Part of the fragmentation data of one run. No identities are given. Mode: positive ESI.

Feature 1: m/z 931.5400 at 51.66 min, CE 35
M/Z | INTENSITY
405.228 | 26
491.346 | 54
653.306 | 999
654.375 | 242
681.330 | 405
682.420 | 143
769.443 | 54
770.471 | 20
883.526 | 22
912.833 | 22

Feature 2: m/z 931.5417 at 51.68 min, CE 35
M/Z | INTENSITY
347.027 | 23
405.319 | 32
491.245 | 59
519.324 | 30
653.276 | 999
654.346 | 280
681.319 | 519
682.412 | 116
769.474 | 65
770.459 | 27
883.545 | 26

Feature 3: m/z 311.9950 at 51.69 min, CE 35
M/Z | INTENSITY
175.045 | 38
176.951 | 133
178.106 | 24
179.102 | 36
180.151 | 46
182.088 | 28
201.979 | 60
202.998 | 37
204.049 | 341
205.090 | 74
206.052 | 59
208.101 | 53
209.070 | 96
210.171 | 82
211.148 | 79
218.089 | 34
224.948 | 23
240.068 | 33
242.012 | 26
244.028 | 241
245.124 | 158
246.095 | 999
247.124 | 460
248.090 | 314
249.174 | 72
267.904 | 203
268.896 | 172
269.899 | 537
270.944 | 53
282.025 | 611
283.120 | 344
283.982 | 825
285.018 | 136

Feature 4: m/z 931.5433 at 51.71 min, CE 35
M/Z | INTENSITY
347.141 | 31
405.271 | 40
491.183 | 66
519.338 | 36
653.269 | 999
654.289 | 289
681.298 | 415
682.308 | 138
769.459 | 48
770.538 | 29
883.479 | 20
911.449 | 28

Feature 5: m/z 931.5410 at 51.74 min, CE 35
M/Z | INTENSITY
491.213 | 57
519.324 | 35
653.278 | 999
654.287 | 249
681.310 | 419
682.297 | 144
769.483 | 55
770.435 | 23
911.575 | 21

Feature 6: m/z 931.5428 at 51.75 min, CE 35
M/Z | INTENSITY
405.133 | 26
491.214 | 70
519.351 | 27
653.267 | 999
654.339 | 272
681.302 | 453
682.267 | 128
769.443 | 69
770.447 | 29

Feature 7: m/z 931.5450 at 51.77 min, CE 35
M/Z | INTENSITY
347.233 | 20
405.114 | 31
491.337 | 63
519.348 | 21
653.325 | 999
654.336 | 273
681.352 | 424
682.361 | 125
769.428 | 65
770.590 | 30
883.625 | 23
911.669 | 24

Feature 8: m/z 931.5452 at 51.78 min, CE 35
M/Z | INTENSITY
491.320 | 61
519.355 | 24
653.333 | 999
654.429 | 288
681.397 | 465
682.366 | 112
769.443 | 63
770.454 | 33
911.484 | 32

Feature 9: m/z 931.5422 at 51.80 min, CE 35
M/Z | INTENSITY
405.116 | 31
491.206 | 60
519.275 | 22
653.282 | 999
654.279 | 277
681.333 | 449
682.431 | 133
769.484 | 45
770.546 | 26
911.526 | 22

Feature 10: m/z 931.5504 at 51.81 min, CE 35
M/Z | INTENSITY
491.242 | 52
519.327 | 38
653.330 | 999
654.292 | 255
681.329 | 464
682.376 | 132
769.484 | 56
770.492 | 25
883.533 | 25
911.595 | 31
912.779 | 20

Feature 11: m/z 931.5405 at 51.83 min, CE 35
M/Z | INTENSITY
405.243 | 26
491.320 | 72
519.289 | 27
653.356 | 999
654.359 | 252
681.341 | 415
682.384 | 139
769.389 | 54
770.537 | 33
883.568 | 22

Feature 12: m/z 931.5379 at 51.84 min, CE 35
M/Z | INTENSITY
347.188 | 21
405.195 | 21
491.319 | 66
519.394 | 28
653.315 | 999
654.263 | 281
681.297 | 405
682.369 | 133
769.438 | 77
883.470 | 25
911.449 | 31

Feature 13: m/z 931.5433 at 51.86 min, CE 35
M/Z | INTENSITY
405.233 | 25
491.268 | 57
519.397 | 27
653.306 | 999
654.325 | 253
681.370 | 432
682.345 | 157
769.481 | 57
770.523 | 22
883.385 | 28
911.542 | 33
912.469 | 21

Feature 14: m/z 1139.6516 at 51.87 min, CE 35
M/Z | INTENSITY
1010.570 | 48
1053.632 | 30
1079.671 | 68
1080.905 | 109
1081.619 | 999
1082.606 | 635
1083.594 | 22
1111.518 | 32
1119.769 | 21
1121.043 | 44
1121.703 | 395
1122.595 | 246

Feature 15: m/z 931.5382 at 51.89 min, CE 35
M/Z | INTENSITY
347.139 | 21
405.199 | 24
491.311 | 59
519.353 | 29
653.358 | 999
654.404 | 290
681.371 | 441
682.458 | 125
769.419 | 61
770.544 | 21
883.517 | 34
911.634 | 39
912.626 | 22

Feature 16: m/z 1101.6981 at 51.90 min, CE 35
M/Z | INTENSITY
339.196 | 47
357.334 | 26
391.251 | 28
485.203 | 134
486.262 | 103
504.267 | 30
514.202 | 28
536.345 | 31
598.366 | 27
607.285 | 80
608.317 | 23
632.284 | 51
647.254 | 223
648.354 | 53
665.250 | 999
666.368 | 190
745.416 | 28
817.106 | 34
834.382 | 37
859.561 | 42
891.502 | 84
892.380 | 85
893.423 | 22
988.545 | 33
1043.462 | 406
1044.544 | 44
1053.219 | 37
1063.231 | 43
1064.950 | 20
1081.799 | 40
1083.061 | 69
1083.724 | 182
1084.719 | 123

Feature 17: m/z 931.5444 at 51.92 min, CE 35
M/Z | INTENSITY
347.126 | 27
405.218 | 23
491.173 | 63
519.266 | 34
653.340 | 999
654.297 | 285
673.224 | 21
681.348 | 416
682.312 | 122
769.443 | 50
770.546 | 28
911.430 | 41
913.237 | 21

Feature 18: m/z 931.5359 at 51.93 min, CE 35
M/Z | INTENSITY
405.114 | 37
491.294 | 50
519.503 | 29
653.313 | 999
654.306 | 285
673.217 | 25
681.358 | 456
682.375 | 136
769.471 | 56
770.560 | 22
883.549 | 24
911.461 | 36
912.533 | 32

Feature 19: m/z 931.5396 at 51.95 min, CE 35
M/Z | INTENSITY
405.225 | 39
491.224 | 48
519.242 | 28
653.287 | 999
654.302 | 291
681.279 | 375
682.289 | 108
769.546 | 50
770.593 | 22
884.578 | 20
911.495 | 36
912.595 | 34
913.550 | 26

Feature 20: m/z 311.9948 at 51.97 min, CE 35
M/Z | INTENSITY
177.024 | 136
178.121 | 23
179.064 | 26
180.087 | 30
182.165 | 27
202.148 | 69
204.047 | 275
205.098 | 70
206.001 | 84
208.077 | 49
209.096 | 96
210.135 | 131
211.187 | 88
212.150 | 37
227.047 | 27
240.026 | 22
242.031 | 40
244.135 | 175
245.072 | 143
246.054 | 939
247.068 | 423
248.033 | 327
248.990 | 94
267.962 | 180
268.954 | 148
269.962 | 649
271.004 | 46
282.012 | 441
283.052 | 396
284.027 | 999
285.080 | 125

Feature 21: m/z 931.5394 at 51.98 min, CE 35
M/Z | INTENSITY
347.157 | 20
405.221 | 25
491.255 | 62
519.229 | 25
653.272 | 999
654.261 | 288
673.333 | 29
681.325 | 408
682.424 | 132
769.576 | 49
770.376 | 20
883.554 | 22
911.502 | 43
912.479 | 51

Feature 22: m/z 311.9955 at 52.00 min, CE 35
M/Z | INTENSITY
177.071 | 99
178.941 | 32
180.079 | 37
182.207 | 38
202.090 | 72
203.028 | 36
204.080 | 392
205.042 | 80
206.001 | 131
208.147 | 47
209.048 | 98
210.157 | 77
211.086 | 98
242.033 | 27
244.062 | 138
245.092 | 163
246.041 | 910
247.057 | 462
248.001 | 390
249.055 | 88
267.918 | 190
268.936 | 192
269.933 | 691
271.001 | 58
281.945 | 444
282.997 | 385
283.994 | 999
285.112 | 87

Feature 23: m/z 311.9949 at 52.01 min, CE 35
M/Z | INTENSITY
176.970 | 140
178.092 | 24
179.069 | 40
179.943 | 35
182.135 | 25
202.090 | 58
202.978 | 24
204.071 | 286
204.971 | 96
206.050 | 105
208.014 | 26
209.073 | 90
210.058 | 99
211.214 | 118
212.248 | 21
218.039 | 23
224.983 | 22
226.982 | 29
241.936 | 39
244.011 | 145
245.087 | 94
246.057 | 918
247.043 | 438
248.039 | 359
249.066 | 83
267.894 | 144
269.138 | 273
269.947 | 530
271.022 | 62
282.032 | 268
283.052 | 366
284.015 | 999
285.043 | 135

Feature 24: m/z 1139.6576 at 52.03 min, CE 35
M/Z | INTENSITY
1010.479 | 49
1011.542 | 40
1053.507 | 26
1079.624 | 75
1080.759 | 96
1081.554 | 999
1082.603 | 579
1083.594 | 52
1111.697 | 22
1121.598 | 413
1122.631 | 266

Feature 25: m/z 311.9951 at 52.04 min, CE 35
M/Z | INTENSITY
175.176 | 21
177.093 | 147
178.104 | 25
179.114 | 33
180.159 | 44
182.214 | 42
202.042 | 67
203.241 | 49
204.010 | 334
204.996 | 97
206.119 | 109
208.137 | 63
209.148 | 74
210.169 | 90
211.154 | 94
218.027 | 31
226.968 | 35
239.835 | 23
241.248 | 20
242.078 | 23
244.065 | 128
245.151 | 153
246.054 | 963
247.044 | 490
248.057 | 369
249.192 | 75
267.977 | 193
268.982 | 193
269.933 | 663
270.971 | 105
282.057 | 433
283.074 | 344
284.022 | 999
285.069 | 93

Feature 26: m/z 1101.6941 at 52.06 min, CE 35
M/Z | INTENSITY
339.247 | 61
485.280 | 130
486.285 | 78
504.213 | 29
598.253 | 26
607.297 | 85
608.435 | 26
619.487 | 20
632.331 | 51
637.176 | 20
647.290 | 197
648.232 | 57
665.262 | 999
666.318 | 286
745.315 | 50
815.158 | 22
816.960 | 66
818.931 | 30
834.462 | 55
859.311 | 41
891.252 | 57
892.345 | 157
893.241 | 41
988.573 | 40
1043.407 | 407
1044.444 | 69
1055.139 | 21
1063.208 | 22
1073.504 | 22
1081.065 | 21
1082.680 | 52
1083.566 | 275
1084.584 | 118

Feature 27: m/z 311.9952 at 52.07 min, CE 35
M/Z | INTENSITY
175.091 | 31
176.114 | 21
177.102 | 98
179.064 | 33
180.194 | 27
182.180 | 34
201.997 | 70
203.913 | 419
204.988 | 89
206.113 | 112
208.150 | 64
209.106 | 109
210.055 | 96
211.035 | 123
212.051 | 22
218.089 | 29
227.008 | 32
240.136 | 25
241.929 | 33
244.053 | 206
245.248 | 187
246.115 | 897
247.116 | 485
248.082 | 368
249.114 | 80
267.927 | 215
269.014 | 229
269.934 | 577
271.042 | 39
281.964 | 615
282.954 | 430
283.965 | 999
285.103 | 92

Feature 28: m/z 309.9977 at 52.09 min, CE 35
M/Z | INTENSITY
177.011 | 115
178.105 | 27
179.124 | 30
180.119 | 26
182.223 | 42
201.998 | 60
203.147 | 46
203.979 | 349
205.042 | 99
206.116 | 112
208.167 | 38
209.142 | 129
210.070 | 79
211.132 | 92
212.227 | 32
218.077 | 26
225.052 | 25
226.948 | 24
241.885 | 39
243.978 | 174
245.084 | 213
246.084 | 987
247.158 | 467
248.064 | 395
249.148 | 91
267.917 | 224
268.932 | 198
269.876 | 634
270.894 | 87
281.926 | 607
283.016 | 350
283.965 | 999
285.116 | 87

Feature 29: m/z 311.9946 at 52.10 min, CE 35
M/Z | INTENSITY
175.106 | 24
177.051 | 126
179.016 | 27
180.118 | 42
182.176 | 26
202.017 | 94
203.958 | 360
204.993 | 52
205.976 | 76
208.112 | 80
209.123 | 102
210.141 | 95
211.196 | 83
217.969 | 36
225.046 | 24
240.013 | 22
242.104 | 31
244.044 | 289
245.042 | 121
246.002 | 999
247.020 | 384
248.124 | 265
249.082 | 64
267.938 | 277
268.987 | 176
269.960 | 430
270.918 | 50
281.990 | 801
283.053 | 308
284.042 | 684
285.067 | 84

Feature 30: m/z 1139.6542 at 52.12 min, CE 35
M/Z | INTENSITY
1010.672 | 27
1011.552 | 28
1053.627 | 27
1054.573 | 22
1079.599 | 94
1081.572 | 999
1082.568 | 542
1083.600 | 22
1111.584 | 23
1119.694 | 34
1121.556 | 393
1122.621 | 241

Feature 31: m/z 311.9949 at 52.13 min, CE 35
M/Z | INTENSITY
175.153 | 24
177.128 | 113
179.163 | 34
180.155 | 35
182.132 | 37
202.123 | 96
204.102 | 385
205.063 | 89
206.016 | 97
208.148 | 82
209.164 | 97
210.058 | 83
211.157 | 115
212.134 | 23
218.191 | 39
225.097 | 27
240.008 | 39
241.875 | 38
244.063 | 235
245.077 | 121
246.076 | 999
247.129 | 421
248.061 | 352
249.093 | 90
267.908 | 249
268.915 | 168
270.005 | 589
270.989 | 43
281.974 | 642
283.079 | 409
283.983 | 784
285.027 | 116

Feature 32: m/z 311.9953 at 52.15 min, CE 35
M/Z | INTENSITY
175.025 | 34
177.141 | 96
178.972 | 40
180.078 | 30
182.162 | 32
202.101 | 46
203.078 | 38
204.032 | 359
205.096 | 80
206.117 | 111
209.116 | 67
210.158 | 97
211.142 | 69
212.240 | 37
218.128 | 22
226.970 | 44
242.058 | 31
244.098 | 214
245.044 | 132
246.085 | 961
247.105 | 425
248.054 | 341
249.102 | 111
267.978 | 187
269.030 | 241
269.942 | 604
270.983 | 50
281.972 | 477
283.031 | 391
284.025 | 999
285.096 | 113

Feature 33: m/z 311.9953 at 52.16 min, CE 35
M/Z | INTENSITY
177.067 | 113
178.101 | 24
179.111 | 23
180.180 | 30
182.123 | 29
201.987 | 53
203.060 | 41
203.973 | 272
205.108 | 76
206.068 | 85
208.119 | 59
209.130 | 92
210.094 | 117
211.150 | 66
212.145 | 24
218.175 | 22
242.030 | 40
244.045 | 140
245.009 | 133
246.071 | 845
247.104 | 389
248.079 | 389
249.158 | 94
267.957 | 146
268.889 | 194
269.905 | 587
270.881 | 53
281.982 | 327
283.075 | 414
284.002 | 999
285.087 | 123

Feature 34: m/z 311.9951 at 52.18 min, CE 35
M/Z | INTENSITY
175.046 | 23
177.076 | 118
179.005 | 38
180.178 | 33
182.075 | 25
201.985 | 62
203.037 | 25
204.030 | 337
204.999 | 92
206.006 | 107
208.035 | 49
209.098 | 71
210.110 | 86
211.120 | 98
218.154 | 28
226.979 | 27
241.934 | 37
244.130 | 174
245.261 | 157
246.092 | 804
247.083 | 394
248.022 | 322
249.124 | 104
267.923 | 152
268.974 | 184
269.955 | 601
270.988 | 44
281.948 | 404
282.971 | 371
283.994 | 999
285.116 | 85

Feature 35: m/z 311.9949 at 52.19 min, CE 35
M/Z | INTENSITY
176.924 | 78
178.207 | 23
179.148 | 44
180.114 | 32
202.127 | 34
203.972 | 253
205.015 | 62
206.018 | 95
208.094 | 35
209.116 | 79
210.084 | 82
211.091 | 108
212.133 | 23
227.015 | 26
242.056 | 36
244.055 | 92
245.148 | 177
246.037 | 788
247.036 | 417
248.057 | 364
249.082 | 57
268.017 | 145
268.939 | 181
269.906 | 687
271.046 | 68
282.049 | 273
283.129 | 390
283.997 | 999
285.106 | 132

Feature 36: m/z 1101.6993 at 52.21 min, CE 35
M/Z | INTENSITY
339.175 | 40
357.320 | 24
391.238 | 30
485.267 | 116
486.302 | 88
504.482 | 22
514.283 | 34
598.407 | 27
599.438 | 26
607.280 | 88
608.358 | 31
632.367 | 42
647.291 | 168
648.329 | 92
665.263 | 999
666.308 | 400
667.398 | 42
745.363 | 46
746.403 | 23
816.864 | 59
818.004 | 32
818.992 | 28
834.334 | 38
835.365 | 23
875.462 | 21
891.553 | 62
892.393 | 127
893.487 | 48
988.383 | 23
1043.442 | 328
1044.449 | 167
1055.460 | 43
1082.730 | 50
1083.542 | 187
1084.524 | 197
1085.620 | 51

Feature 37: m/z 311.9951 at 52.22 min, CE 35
M/Z | INTENSITY
174.954 | 31
177.000 | 121
179.034 | 27
180.197 | 39
202.017 | 59
204.002 | 329
204.998 | 71
205.957 | 89
208.152 | 52
209.123 | 98
210.078 | 90
211.069 | 119
218.138 | 21
224.930 | 23
240.064 | 25
241.860 | 27
244.035 | 204
245.078 | 136
246.076 | 999
247.123 | 435
248.058 | 256
249.140 | 68
267.937 | 232
268.921 | 166
269.908 | 519
270.926 | 36
281.983 | 648
282.963 | 312
283.923 | 853
285.077 | 92

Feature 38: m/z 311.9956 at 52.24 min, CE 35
M/Z | INTENSITY
175.134 | 28
177.028 | 131
179.062 | 26
180.196 | 34
181.941 | 25
202.138 | 56
203.957 | 367
205.151 | 99
206.055 | 99
208.043 | 83
209.112 | 69
210.128 | 114
211.135 | 93
212.090 | 21
218.145 | 21
239.983 | 29
241.973 | 28
244.042 | 175
245.114 | 182
246.105 | 870
247.144 | 502
248.048 | 361
249.152 | 93
267.944 | 212
269.012 | 225
269.919 | 618
270.959 | 61
281.963 | 503
282.992 | 416
283.950 | 999
285.057 | 142

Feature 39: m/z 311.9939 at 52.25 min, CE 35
M/Z | INTENSITY
175.123 | 29
177.037 | 133
178.095 | 25
179.094 | 40
180.129 | 41
182.164 | 32
202.017 | 50
203.232 | 36
204.029 | 372
204.986 | 80
206.026 | 104
208.097 | 72
209.083 | 74
210.131 | 129
211.166 | 79
218.079 | 34
224.893 | 28
240.025 | 28
242.148 | 33
244.047 | 240
245.049 | 190
246.028 | 999
247.055 | 483
248.027 | 400
249.084 | 84
267.926 | 226
269.001 | 198
270.059 | 615
271.046 | 50
281.999 | 513
283.201 | 476
284.065 | 877
285.080 | 122

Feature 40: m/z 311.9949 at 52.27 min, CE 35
M/Z | INTENSITY
175.108 | 35
177.037 | 128
178.094 | 26
179.038 | 33
180.138 | 26
182.035 | 33
202.061 | 87
203.134 | 22
204.091 | 367
205.019 | 77
206.092 | 95
208.161 | 56
209.088 | 100
210.058 | 113
211.067 | 123
218.111 | 22
225.033 | 22
239.976 | 30
242.156 | 32
244.072 | 273
246.050 | 999
247.104 | 422
248.031 | 289
249.164 | 93
267.921 | 198
268.896 | 191
269.909 | 555
270.956 | 55
281.938 | 684
283.024 | 371
284.010 | 936
285.076 | 83

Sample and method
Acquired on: LTQ-FT (Thermo Fisher Scientific)
Run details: blank injection
Data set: Arabidopsis thaliana leaf metabolite analysis
